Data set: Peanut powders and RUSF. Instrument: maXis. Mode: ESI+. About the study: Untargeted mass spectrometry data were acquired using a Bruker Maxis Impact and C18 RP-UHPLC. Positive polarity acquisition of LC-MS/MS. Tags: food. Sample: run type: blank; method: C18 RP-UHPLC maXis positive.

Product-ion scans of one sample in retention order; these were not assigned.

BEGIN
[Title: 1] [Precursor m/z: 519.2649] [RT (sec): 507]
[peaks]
- 519.2621 : 1000
- 517.3866 : 62
- 128.9539 : 53
END

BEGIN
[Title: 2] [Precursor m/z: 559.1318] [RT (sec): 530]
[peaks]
- 559.1291 : 1000
- 556.4614 : 51
- 301.2090 : 100
- 216.9249 : 55
- 158.9663 : 64
- 128.9524 : 92
END

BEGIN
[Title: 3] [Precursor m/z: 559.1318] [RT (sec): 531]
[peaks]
- 559.1299 : 1000
- 226.9521 : 31
- 216.9216 : 38
- 158.9653 : 26
- 128.9568 : 31
END

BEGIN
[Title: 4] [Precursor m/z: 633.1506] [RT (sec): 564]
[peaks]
- 633.1514 : 1000
- 357.0652 : 34
- 329.2375 : 40
- 226.9533 : 31
- 223.0626 : 46
- 158.9642 : 31
- 128.9532 : 34
END

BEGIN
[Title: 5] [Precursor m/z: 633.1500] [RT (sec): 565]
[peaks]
- 633.1510 : 1000
- 357.0689 : 41
- 311.2924 : 53
- 283.2684 : 83
- 226.9526 : 61
END

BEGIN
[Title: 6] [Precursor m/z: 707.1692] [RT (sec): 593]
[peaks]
- 707.1726 : 1000
- 226.9521 : 71
- 216.9198 : 43
- 184.8891 : 110
- 184.0742 : 49
END

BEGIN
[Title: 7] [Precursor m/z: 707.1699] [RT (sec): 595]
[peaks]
- 707.1690 : 1000
- 226.9536 : 58
- 216.9245 : 87
- 200.9510 : 53
- 184.8891 : 78
- 128.9530 : 46
END

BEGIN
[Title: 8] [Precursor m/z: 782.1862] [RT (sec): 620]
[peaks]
- 782.1854 : 1000
- 779.5464 : 75
- 779.5009 : 71
- 344.7689 : 80
- 342.7751 : 77
- 226.9499 : 96
- 221.0804 : 86
- 216.9242 : 100
- 184.0740 : 510
END

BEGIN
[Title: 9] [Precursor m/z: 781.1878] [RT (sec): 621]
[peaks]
- 781.1917 : 1000
- 779.5246 : 49
- 777.5497 : 39
- 599.4969 : 50
- 356.0723 : 54
- 355.0680 : 55
- 342.7713 : 44
- 284.8150 : 37
- 216.9193 : 119
- 207.0988 : 36
- 184.8879 : 41
- 184.0739 : 245
- 146.9792 : 48
- 80.9497 : 43
END

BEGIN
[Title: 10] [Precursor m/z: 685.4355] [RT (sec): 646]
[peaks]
- 685.4353 : 1000
- 226.9508 : 189
- 216.9223 : 189
- 177.0141 : 52
- 158.9671 : 71
- 132.9881 : 87
END

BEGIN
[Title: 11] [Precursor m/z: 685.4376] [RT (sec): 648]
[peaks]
- 685.4359 : 1000
- 683.4328 : 80
- 226.9518 : 152
- 218.9227 : 102
- 216.9243 : 133
- 191.0318 : 68
- 175.0343 : 55
- 158.9654 : 140
END

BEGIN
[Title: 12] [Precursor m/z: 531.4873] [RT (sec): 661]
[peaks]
- 531.4859 : 1000
- 529.4622 : 35
- 529.3914 : 29
- 226.9511 : 86
- 216.9205 : 24
- 200.9503 : 67
- 158.9636 : 144
- 90.9772 : 61
END

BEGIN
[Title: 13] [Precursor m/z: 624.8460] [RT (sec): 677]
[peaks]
- 623.0306 : 133
- 622.0291 : 1000
- 540.0054 : 153
- 226.9511 : 96
- 216.9215 : 55
- 158.9637 : 46
END

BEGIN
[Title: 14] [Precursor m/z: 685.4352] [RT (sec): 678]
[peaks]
- 685.4337 : 1000
- 683.5281 : 30
- 683.4306 : 44
- 683.3267 : 31
- 352.8938 : 43
- 343.2234 : 31
- 243.9413 : 58
- 226.9521 : 247
- 218.9180 : 69
- 216.9252 : 249
- 175.0331 : 39
- 158.9640 : 170
- 90.9762 : 43
END

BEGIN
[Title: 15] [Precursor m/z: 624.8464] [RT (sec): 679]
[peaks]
- 623.0330 : 161
- 622.0292 : 1000
- 540.0027 : 103
- 477.9917 : 44
- 226.9525 : 55
- 216.9234 : 95
END

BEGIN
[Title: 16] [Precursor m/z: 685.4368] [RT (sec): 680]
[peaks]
- 685.4372 : 1000
- 683.6435 : 35
- 683.5602 : 44
- 683.4485 : 40
- 683.4029 : 35
- 309.1703 : 34
- 243.9414 : 40
- 226.9519 : 285
- 218.9212 : 39
- 216.9226 : 302
- 158.9635 : 167
- 90.9765 : 56
END

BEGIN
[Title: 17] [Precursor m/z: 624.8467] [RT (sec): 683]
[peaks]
- 623.0307 : 158
- 622.0287 : 1000
- 540.0065 : 120
- 477.9909 : 58
- 415.9740 : 42
- 226.9507 : 80
- 216.9225 : 75
- 158.9642 : 68
END

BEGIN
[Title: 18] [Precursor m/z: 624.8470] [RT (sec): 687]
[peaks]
- 623.0319 : 161
- 622.0286 : 1000
- 540.0055 : 81
- 226.9506 : 122
- 216.9218 : 92
- 158.9663 : 46
END

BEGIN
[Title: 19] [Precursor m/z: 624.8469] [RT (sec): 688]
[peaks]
- 623.0311 : 165
- 622.0294 : 1000
- 540.0068 : 89
- 413.9803 : 52
- 226.9515 : 106
- 216.9223 : 101
- 158.9631 : 57
END

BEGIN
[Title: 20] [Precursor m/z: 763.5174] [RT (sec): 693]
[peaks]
- 362.9234 : 108
- 354.8895 : 66
- 352.8959 : 144
- 226.9520 : 622
- 218.9201 : 104
- 216.9251 : 329
- 200.9529 : 96
- 158.9624 : 172
- 132.9870 : 74
- 101.0705 : 1000
- 99.0917 : 44
- 90.9776 : 43
- 80.9472 : 42
END

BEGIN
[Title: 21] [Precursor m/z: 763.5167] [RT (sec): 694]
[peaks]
- 354.8971 : 43
- 352.9007 : 66
- 226.9513 : 409
- 218.9169 : 91
- 216.9220 : 205
- 101.0705 : 1000
END

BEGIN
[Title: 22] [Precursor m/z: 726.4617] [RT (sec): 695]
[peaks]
- 687.4422 : 103
- 686.4390 : 486
- 685.4356 : 1000
END

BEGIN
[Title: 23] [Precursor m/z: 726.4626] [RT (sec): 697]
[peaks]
- 687.4441 : 111
- 686.4402 : 477
- 685.4353 : 1000
END

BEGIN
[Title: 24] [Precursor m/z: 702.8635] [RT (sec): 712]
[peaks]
- 430.9070 : 44
- 362.9293 : 127
- 226.9511 : 1000
- 216.9206 : 54
- 158.9628 : 304
- 90.9757 : 98
END

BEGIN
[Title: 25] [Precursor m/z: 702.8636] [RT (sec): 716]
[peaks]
- 430.9175 : 47
- 362.9229 : 109
- 227.9547 : 58
- 226.9517 : 1000
- 158.9634 : 209
- 90.9764 : 74
END

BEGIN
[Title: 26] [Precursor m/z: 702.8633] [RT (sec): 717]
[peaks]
- 430.9097 : 78
- 362.9237 : 102
- 227.9553 : 46
- 226.9510 : 1000
- 158.9640 : 192
- 90.9770 : 63
END

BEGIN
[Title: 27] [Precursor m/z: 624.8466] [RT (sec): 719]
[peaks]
- 623.0309 : 167
- 622.0286 : 1000
- 558.0187 : 41
- 540.0061 : 116
- 477.9895 : 70
- 226.9511 : 193
- 216.9225 : 165
- 200.9518 : 76
- 158.9651 : 64
- 90.9759 : 51
END

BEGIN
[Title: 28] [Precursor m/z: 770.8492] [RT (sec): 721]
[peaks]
- 430.9120 : 77
- 362.9250 : 129
- 294.9369 : 75
- 243.9408 : 42
- 226.9503 : 1000
- 218.9192 : 41
- 216.9250 : 45
- 158.9631 : 122
- 90.9776 : 74
END

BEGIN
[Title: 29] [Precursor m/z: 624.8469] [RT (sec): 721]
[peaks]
- 623.0320 : 194
- 622.0293 : 1000
- 540.0086 : 116
- 477.9901 : 55
- 393.9716 : 49
- 226.9508 : 202
- 216.9229 : 130
- 158.9632 : 98
- 90.9775 : 44
END

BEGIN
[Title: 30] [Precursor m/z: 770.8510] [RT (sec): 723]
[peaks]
- 430.9136 : 124
- 362.9245 : 213
- 294.9397 : 47
- 243.9409 : 47
- 226.9510 : 1000
- 218.9174 : 41
- 216.9246 : 92
- 200.9552 : 120
- 158.9647 : 175
- 90.9782 : 74
END

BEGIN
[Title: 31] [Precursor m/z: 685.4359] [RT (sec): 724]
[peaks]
- 685.4347 : 1000
- 683.6312 : 20
- 683.4319 : 18
- 683.3673 : 12
- 683.2896 : 12
- 352.9039 : 13
- 347.1839 : 13
- 343.2201 : 19
- 243.9445 : 21
- 227.9547 : 14
- 226.9512 : 70
- 218.9176 : 22
- 216.9216 : 86
- 208.8925 : 12
- 197.0800 : 13
- 181.0825 : 16
- 158.9628 : 52
- 90.9762 : 28
END

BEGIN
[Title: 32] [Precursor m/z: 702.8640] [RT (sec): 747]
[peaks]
- 430.9073 : 51
- 362.9255 : 180
- 294.9371 : 74
- 226.9517 : 1000
- 158.9645 : 236
- 90.9766 : 52
END

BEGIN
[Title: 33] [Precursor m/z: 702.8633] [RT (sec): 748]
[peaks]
- 430.9149 : 40
- 362.9257 : 175
- 294.9378 : 52
- 226.9514 : 1000
- 158.9644 : 198
- 90.9771 : 81
END

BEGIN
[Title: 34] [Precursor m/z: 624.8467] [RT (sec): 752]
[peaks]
- 623.0278 : 177
- 622.0282 : 1000
- 558.0245 : 47
- 540.0040 : 111
- 340.3517 : 42
- 226.9517 : 182
- 216.9214 : 110
- 200.9522 : 66
- 158.9627 : 147
- 90.9757 : 80
END

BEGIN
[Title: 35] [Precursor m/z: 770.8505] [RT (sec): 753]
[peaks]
- 430.9133 : 84
- 362.9240 : 211
- 294.9422 : 41
- 227.9522 : 45
- 226.9510 : 1000
- 200.9507 : 43
- 158.9636 : 197
END

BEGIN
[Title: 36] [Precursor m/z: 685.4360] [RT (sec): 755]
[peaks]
- 685.4366 : 1000
- 683.6263 : 32
- 683.4380 : 38
- 399.2118 : 20
- 311.1461 : 18
- 243.9435 : 29
- 237.1106 : 20
- 226.9508 : 98
- 158.9642 : 61
- 140.0649 : 19
- 107.9658 : 29
END

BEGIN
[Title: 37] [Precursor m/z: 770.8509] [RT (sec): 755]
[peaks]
- 430.9141 : 113
- 362.9243 : 253
- 294.9400 : 101
- 226.9514 : 1000
- 158.9641 : 138
- 90.9770 : 74
END

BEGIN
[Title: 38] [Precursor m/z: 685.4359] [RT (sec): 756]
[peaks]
- 685.4337 : 1000
- 683.4289 : 32
- 243.9405 : 31
- 226.9508 : 110
- 175.9543 : 24
- 175.0310 : 20
- 158.9650 : 96
END

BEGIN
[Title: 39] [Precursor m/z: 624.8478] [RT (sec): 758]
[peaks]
- 623.0308 : 178
- 622.0287 : 1000
- 540.0036 : 90
- 226.9515 : 169
- 218.9187 : 46
- 216.9211 : 86
- 200.9519 : 83
- 158.9631 : 144
- 90.9772 : 56
END

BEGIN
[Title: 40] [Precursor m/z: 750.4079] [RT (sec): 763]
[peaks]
- 712.3874 : 260
- 711.3796 : 502
- 710.3839 : 567
- 709.3806 : 1000
- 362.9184 : 43
- 315.1884 : 53
- 226.9509 : 302
- 158.9651 : 105
- 123.0432 : 42
- 90.9767 : 43
END

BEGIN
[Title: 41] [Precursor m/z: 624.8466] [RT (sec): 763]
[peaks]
- 623.0327 : 133
- 622.0273 : 1000
- 540.0036 : 79
- 226.9525 : 161
- 216.9228 : 83
- 158.9636 : 112
END

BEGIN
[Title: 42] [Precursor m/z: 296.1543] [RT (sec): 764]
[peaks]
- 237.1096 : 142
- 226.9500 : 101
- 195.1039 : 46
- 179.0674 : 113
- 158.9649 : 220
- 90.9768 : 1000
END

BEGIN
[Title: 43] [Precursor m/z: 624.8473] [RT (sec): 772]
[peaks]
- 623.0325 : 191
- 622.0292 : 1000
- 540.0029 : 101
- 475.9943 : 46
- 226.9500 : 138
- 216.9224 : 58
- 158.9624 : 64
- 90.9774 : 45
END

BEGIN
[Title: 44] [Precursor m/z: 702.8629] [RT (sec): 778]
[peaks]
- 430.9133 : 51
- 362.9265 : 116
- 294.9386 : 67
- 226.9519 : 1000
- 158.9631 : 189
- 90.9765 : 91
END

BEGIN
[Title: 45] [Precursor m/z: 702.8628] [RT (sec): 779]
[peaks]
- 362.9270 : 147
- 294.9367 : 50
- 226.9517 : 1000
- 158.9631 : 248
END

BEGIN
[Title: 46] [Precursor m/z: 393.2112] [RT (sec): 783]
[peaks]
- 393.2087 : 1000
- 391.1925 : 86
- 335.1847 : 66
- 237.1102 : 38
- 191.0291 : 58
- 158.9636 : 41
- 90.9766 : 113
END

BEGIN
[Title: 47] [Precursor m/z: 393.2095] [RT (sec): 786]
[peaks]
- 393.2101 : 1000
- 391.1948 : 74
- 226.9469 : 37
- 158.9640 : 84
- 90.9762 : 143
END

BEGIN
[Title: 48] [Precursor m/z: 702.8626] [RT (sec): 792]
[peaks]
- 430.9115 : 41
- 362.9259 : 130
- 294.9374 : 58
- 227.9530 : 53
- 226.9513 : 1000
- 158.9651 : 245
- 90.9762 : 90
END
